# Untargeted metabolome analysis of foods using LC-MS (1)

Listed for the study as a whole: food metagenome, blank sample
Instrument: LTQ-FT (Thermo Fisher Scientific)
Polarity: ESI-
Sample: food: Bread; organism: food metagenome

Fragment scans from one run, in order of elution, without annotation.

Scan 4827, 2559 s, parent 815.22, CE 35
259.02 3.78%, 287.11 2.08%, 315.12 16.17%, 330.13 17.10%, 345.11 100.00%, 783.17 2.45%, 792.98 2.06%, 799.59 7.54%

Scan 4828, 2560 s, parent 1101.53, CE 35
632.32 3.38%, 634.36 6.07%, 708.45 2.01%, 876.42 4.91%, 1057.47 100.00%, 1083.60 8.31%

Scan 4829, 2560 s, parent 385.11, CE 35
249.12 8.42%, 250.11 5.98%, 267.10 100.00%, 268.13 68.95%

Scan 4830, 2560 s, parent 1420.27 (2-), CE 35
1389.14 4.67%, 1398.05 6.76%, 1398.77 2.53%, 1977.38 4.42%, 1985.75 5.16%, 1987.55 8.20%, 1994.94 100.00%

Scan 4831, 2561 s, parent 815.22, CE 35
259.10 2.33%, 287.11 6.98%, 315.08 14.07%, 316.09 4.44%, 330.07 21.95%, 331.05 3.13%, 345.05 100.00%, 346.14 30.05%, 770.51 2.31%, 771.57 3.91%, 784.53 2.68%, 785.60 3.49%, 791.67 2.51%, 793.73 12.00%, 794.56 7.30%, 800.64 2.94%

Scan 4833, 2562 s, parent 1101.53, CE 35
632.42 3.18%, 634.36 7.75%, 676.48 2.18%, 708.36 2.04%, 876.35 2.89%, 1057.57 100.00%, 1083.56 6.29%

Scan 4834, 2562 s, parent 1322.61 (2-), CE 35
904.40 9.11%, 961.98 6.81%, 1104.19 13.85%, 1112.94 12.15%, 1113.59 20.03%, 1125.40 7.99%, 1130.44 5.09%, 1143.42 10.39%, 1192.65 7.10%, 1199.49 10.42%, 1205.55 7.89%, 1214.58 16.76%, 1215.23 6.90%, 1239.73 4.89%, 1254.59 12.30%, 1276.65 8.56%, 1281.19 6.66%, 1282.60 21.07%, 1283.56 8.00%, 1285.76 6.12%, 1289.56 11.58%, 1290.21 38.26%, 1291.79 49.29%, 1292.76 5.87%, 1296.16 15.44%, 1298.94 72.66%, 1300.45 15.09%, 1301.18 17.04%, 1304.88 100.00%, 1305.69 19.90%, 1307.84 27.95%, 1501.55 15.60%, 1502.48 9.61%, 1740.51 8.57%, 1825.87 5.83%, 1999.80 5.63%

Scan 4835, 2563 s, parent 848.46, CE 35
686.43 40.04%, 728.46 3.73%, 758.43 100.00%, 770.49 3.38%, 788.56 8.01%, 830.35 6.81%

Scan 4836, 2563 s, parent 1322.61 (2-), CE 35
799.48 7.76%, 904.36 13.06%, 1018.55 6.46%, 1113.03 20.67%, 1130.50 22.55%, 1143.54 10.71%, 1151.66 4.56%, 1160.96 4.64%, 1199.43 12.18%, 1205.78 37.79%, 1214.42 25.73%, 1216.61 9.79%, 1231.02 5.69%, 1233.12 4.86%, 1267.16 6.95%, 1267.79 6.08%, 1280.45 9.44%, 1282.54 8.73%, 1283.94 7.54%, 1285.59 5.21%, 1289.64 45.02%, 1291.59 51.51%, 1295.93 8.45%, 1298.61 66.26%, 1299.72 4.51%, 1300.68 27.03%, 1304.66 100.00%, 1307.67 25.76%, 1428.00 4.44%, 1453.79 5.36%, 1501.62 19.80%, 1625.64 4.81%, 1643.44 5.47%, 1740.45 8.91%, 1825.74 8.84%, 1982.94 10.25%

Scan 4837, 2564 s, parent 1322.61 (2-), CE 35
799.61 4.62%, 819.40 3.53%, 904.48 5.31%, 1113.20 16.61%, 1114.10 5.37%, 1125.45 4.48%, 1126.84 3.78%, 1130.87 9.64%, 1143.35 3.98%, 1179.51 4.79%, 1199.75 10.24%, 1205.85 9.46%, 1214.88 25.39%, 1215.73 5.35%, 1245.72 4.95%, 1254.96 15.62%, 1267.79 5.35%, 1281.46 5.97%, 1283.30 15.78%, 1290.13 19.37%, 1291.41 16.46%, 1292.24 30.22%, 1293.27 4.30%, 1296.35 12.24%, 1299.03 52.44%, 1300.18 6.43%, 1300.96 12.73%, 1304.48 5.67%, 1305.31 58.54%, 1306.11 10.05%, 1307.90 19.18%, 1501.60 7.53%, 1502.51 8.17%, 1741.53 4.36%, 1986.34 100.00%, 1997.37 15.31%

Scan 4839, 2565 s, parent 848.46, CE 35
686.44 44.53%, 728.56 5.64%, 758.49 100.00%, 770.52 4.28%, 788.51 9.41%, 830.53 5.47%

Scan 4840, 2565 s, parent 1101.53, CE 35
632.41 3.56%, 634.43 6.51%, 676.39 2.19%, 876.54 5.85%, 1057.49 100.00%, 1083.59 4.76%

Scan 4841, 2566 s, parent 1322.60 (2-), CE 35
904.50 5.20%, 1103.94 3.89%, 1112.98 12.34%, 1125.39 5.43%, 1130.92 4.28%, 1143.53 5.61%, 1179.11 3.51%, 1179.77 4.92%, 1199.91 8.12%, 1205.79 11.15%, 1214.53 8.07%, 1215.19 6.88%, 1246.08 2.70%, 1254.89 9.34%, 1276.46 3.06%, 1282.87 2.89%, 1289.54 7.29%, 1290.15 7.73%, 1291.72 27.88%, 1292.44 3.30%, 1295.91 9.59%, 1298.46 16.81%, 1299.06 19.75%, 1299.66 7.92%, 1300.81 7.90%, 1304.88 35.08%, 1305.67 7.87%, 1307.48 6.02%, 1308.12 7.37%, 1483.78 4.86%, 1501.57 9.85%, 1502.61 8.20%, 1625.49 3.17%, 1740.50 4.75%, 1825.79 3.40%, 1998.66 100.00%

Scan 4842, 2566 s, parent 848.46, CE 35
686.44 29.39%, 687.52 44.41%, 728.30 5.44%, 729.54 6.20%, 758.46 65.23%, 759.46 100.00%, 767.88 2.31%, 770.66 2.72%, 788.47 8.22%, 789.56 5.18%, 801.43 3.22%, 827.19 3.28%, 830.61 2.96%, 831.51 5.60%

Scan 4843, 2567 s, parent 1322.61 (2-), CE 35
819.34 10.74%, 904.40 12.84%, 1113.46 53.96%, 1114.24 12.67%, 1125.44 12.79%, 1130.47 11.60%, 1131.30 9.03%, 1143.33 17.46%, 1144.39 12.85%, 1179.46 9.01%, 1191.57 9.04%, 1199.52 14.67%, 1214.95 49.00%, 1215.70 10.61%, 1232.81 15.99%, 1254.58 11.61%, 1276.81 12.72%, 1277.57 12.03%, 1283.17 18.36%, 1289.76 18.30%, 1290.50 15.41%, 1291.82 54.20%, 1292.59 48.36%, 1295.90 11.05%, 1296.60 11.41%, 1298.87 93.60%, 1299.72 43.77%, 1301.02 68.12%, 1304.88 100.00%, 1305.57 79.64%, 1306.21 23.97%, 1307.90 16.55%, 1501.55 24.96%, 1502.64 9.59%, 1741.73 18.49%, 1825.65 13.75%

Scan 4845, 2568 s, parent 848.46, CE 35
686.44 44.02%, 728.53 6.49%, 758.42 100.00%, 770.48 2.90%, 788.57 10.18%, 830.44 4.58%

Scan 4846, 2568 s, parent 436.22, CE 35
144.94 2.30%, 316.19 100.00%

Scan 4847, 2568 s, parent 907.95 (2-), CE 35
818.28 3.62%, 827.17 29.08%, 854.00 6.85%, 854.64 2.93%, 863.22 100.00%, 869.38 2.77%, 877.98 4.35%, 878.59 4.13%

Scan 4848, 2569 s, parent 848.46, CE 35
686.38 39.67%, 687.47 47.02%, 728.35 4.06%, 729.37 6.37%, 758.36 67.77%, 759.42 100.00%, 770.42 2.29%, 788.53 9.48%, 789.46 5.76%, 830.48 5.98%, 831.54 5.05%

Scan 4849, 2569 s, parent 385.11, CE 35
249.15 8.40%, 267.08 100.00%, 367.31 2.09%

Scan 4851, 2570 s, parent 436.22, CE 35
145.05 2.62%, 316.21 100.00%

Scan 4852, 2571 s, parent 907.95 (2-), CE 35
817.85 3.17%, 827.26 26.39%, 854.27 8.21%, 863.16 100.00%, 869.03 2.83%, 877.98 3.42%

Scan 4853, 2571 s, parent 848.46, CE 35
686.42 49.61%, 687.43 39.97%, 698.17 2.45%, 728.43 7.35%, 729.52 4.46%, 758.43 100.00%, 759.53 79.35%, 770.67 4.35%, 788.46 10.39%, 789.57 7.67%, 817.64 2.47%, 827.36 2.73%, 830.67 5.29%, 831.64 5.12%

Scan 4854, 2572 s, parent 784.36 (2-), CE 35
413.40 3.73%, 443.38 3.04%, 625.38 3.39%, 693.00 3.23%, 751.66 3.92%, 760.79 3.25%, 766.54 100.00%, 769.53 3.85%, 775.38 5.99%, 1071.51 2.31%, 1089.38 3.16%, 1107.40 3.14%

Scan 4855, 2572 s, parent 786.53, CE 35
281.31 2.58%, 283.35 9.87%, 315.03 2.79%, 415.34 2.76%, 417.29 11.92%, 419.22 18.93%, 437.36 3.72%, 555.41 2.46%, 618.32 2.35%, 698.18 5.89%, 699.50 100.00%, 709.38 2.19%, 727.61 2.56%, 743.54 3.45%, 746.73 5.02%, 747.91 5.08%, 762.62 3.62%, 764.21 8.48%, 767.81 30.59%, 768.47 20.20%, 769.39 2.74%, 770.75 2.27%, 771.79 5.55%, 777.10 12.09%, 777.93 2.61%

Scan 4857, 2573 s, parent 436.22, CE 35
316.21 100.00%

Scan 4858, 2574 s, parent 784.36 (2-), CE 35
413.48 6.88%, 443.36 8.91%, 625.41 3.38%, 643.38 3.15%, 697.35 2.54%, 740.22 2.46%, 751.64 6.98%, 760.51 5.09%, 766.57 100.00%, 775.29 8.54%, 1071.19 5.62%, 1089.41 2.49%, 1090.37 3.27%, 1107.58 2.36%

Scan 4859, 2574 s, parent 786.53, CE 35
279.27 2.87%, 281.31 9.07%, 283.25 11.80%, 415.22 4.64%, 417.28 9.29%, 419.34 11.79%, 435.51 3.82%, 599.87 2.06%, 632.94 2.05%, 681.36 2.48%, 697.43 2.08%, 699.53 100.00%, 728.38 3.57%, 740.53 4.94%, 742.36 4.21%, 752.73 2.72%, 756.45 2.53%, 761.95 2.15%, 762.57 4.61%, 764.49 3.31%, 765.70 2.71%, 767.97 29.57%, 768.59 12.41%, 769.72 2.17%, 777.04 7.99%

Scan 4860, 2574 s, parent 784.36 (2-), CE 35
299.22 2.11%, 315.16 3.32%, 413.45 6.12%, 443.35 7.12%, 445.20 2.06%, 496.50 2.23%, 544.46 2.72%, 553.58 2.86%, 625.07 4.16%, 694.44 2.52%, 745.31 2.34%, 751.42 4.64%, 757.51 2.59%, 760.54 9.22%, 766.41 93.31%, 767.04 100.00%, 775.37 27.29%, 776.14 4.29%, 907.72 2.03%, 1005.55 2.83%, 1071.22 4.38%, 1072.56 2.03%, 1089.62 3.50%, 1090.51 3.47%

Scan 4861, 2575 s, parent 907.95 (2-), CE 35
818.05 2.42%, 826.96 13.21%, 827.58 8.37%, 847.91 2.28%, 853.87 4.08%, 854.52 2.53%, 863.20 100.00%, 869.14 2.15%, 877.98 5.26%, 889.90 5.16%

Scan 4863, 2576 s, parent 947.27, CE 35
300.12 35.38%, 315.09 100.00%, 520.55 2.90%, 617.43 2.02%, 676.75 3.39%, 780.52 2.92%, 827.04 2.18%, 843.96 4.21%, 856.84 2.43%, 874.96 5.32%, 886.52 2.54%, 892.94 11.73%, 901.61 3.45%, 902.52 2.40%, 916.19 8.36%, 923.47 2.44%, 925.04 2.65%, 928.82 8.23%, 929.63 4.17%, 931.49 4.45%, 932.43 3.18%

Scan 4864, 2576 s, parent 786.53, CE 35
279.35 3.26%, 281.33 5.78%, 283.42 3.49%, 415.16 4.37%, 417.46 8.55%, 419.29 10.71%, 437.36 2.02%, 615.39 2.66%, 694.10 2.50%, 699.49 100.00%, 732.73 2.44%, 756.20 2.26%, 758.89 5.71%, 763.73 3.69%, 764.51 5.76%, 765.11 5.59%, 767.81 8.93%, 768.52 16.32%, 770.96 7.19%, 772.11 2.89%, 777.12 3.31%

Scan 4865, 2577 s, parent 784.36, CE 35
413.33 4.92%, 443.28 5.16%, 472.11 2.53%, 553.26 5.98%, 625.24 2.44%, 643.29 2.50%, 693.24 3.56%, 697.21 2.12%, 710.40 2.04%, 714.69 2.09%, 727.08 2.20%, 739.76 7.15%, 740.43 2.43%, 751.39 5.69%, 754.22 4.17%, 757.59 5.11%, 760.66 2.97%, 762.03 2.17%, 766.35 100.00%, 767.08 46.68%

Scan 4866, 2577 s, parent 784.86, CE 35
343.20 2.62%, 443.27 3.67%, 445.11 3.70%, 468.87 2.56%, 514.67 2.19%, 544.53 4.29%, 551.72 2.53%, 625.08 2.08%, 626.22 2.11%, 721.58 2.49%, 740.39 4.04%, 751.54 4.53%, 761.03 7.17%, 763.55 3.38%, 766.64 100.00%, 767.54 29.37%, 775.62 21.17%

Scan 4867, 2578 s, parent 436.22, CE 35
145.00 3.34%, 293.29 4.54%, 316.20 100.00%, 317.29 25.10%

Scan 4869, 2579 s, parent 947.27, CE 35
300.03 16.74%, 315.06 100.00%, 357.26 5.91%, 726.53 2.50%, 753.75 3.78%, 843.34 2.87%, 847.50 3.95%, 856.46 2.45%, 881.98 3.53%, 883.61 2.59%, 895.21 2.26%, 907.59 5.03%, 908.70 2.59%, 910.55 2.90%, 916.40 8.92%, 923.62 3.51%, 924.81 6.50%, 928.45 5.97%, 929.75 4.67%, 931.90 2.42%

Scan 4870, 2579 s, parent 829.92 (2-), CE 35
771.02 2.64%, 777.00 4.31%, 777.62 2.86%, 785.95 49.27%, 786.63 11.50%, 792.84 2.21%, 799.00 5.55%, 800.41 5.33%, 807.90 100.00%, 808.55 27.51%, 812.31 2.14%

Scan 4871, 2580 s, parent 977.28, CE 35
315.14 29.61%, 330.13 10.47%, 331.11 2.21%, 345.11 100.00%, 407.12 2.54%, 425.22 2.20%, 477.35 2.12%, 487.78 2.23%, 590.46 2.58%, 609.25 3.31%, 613.45 2.27%, 667.28 6.15%, 668.52 2.94%, 677.15 2.02%, 726.12 2.60%, 741.44 3.27%, 755.14 2.12%, 868.90 3.77%, 891.85 6.27%, 896.15 5.29%, 910.36 2.06%, 917.04 2.07%, 933.69 5.26%, 935.52 4.24%, 937.43 8.49%, 941.67 2.95%, 946.44 4.14%, 947.64 2.04%, 953.64 9.48%, 954.61 6.88%, 955.61 7.69%, 956.72 2.09%, 958.84 8.04%, 959.54 7.17%

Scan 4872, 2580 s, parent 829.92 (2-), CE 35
786.12 43.36%, 798.72 2.77%, 800.48 2.05%, 808.14 100.00%, 808.98 4.24%

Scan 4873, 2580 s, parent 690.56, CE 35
229.05 2.90%, 270.74 4.27%, 280.12 5.38%, 351.17 3.15%, 352.30 5.65%, 367.21 100.00%, 411.36 2.99%, 439.32 3.23%, 451.83 2.48%, 485.23 2.64%, 553.33 2.79%, 564.76 5.02%, 576.84 5.25%, 584.14 2.50%, 592.46 2.44%, 601.31 3.34%, 646.36 4.99%, 647.24 4.03%, 648.13 6.89%, 659.81 6.10%, 667.86 5.68%, 672.41 5.67%, 680.77 2.26%, 681.69 9.77%
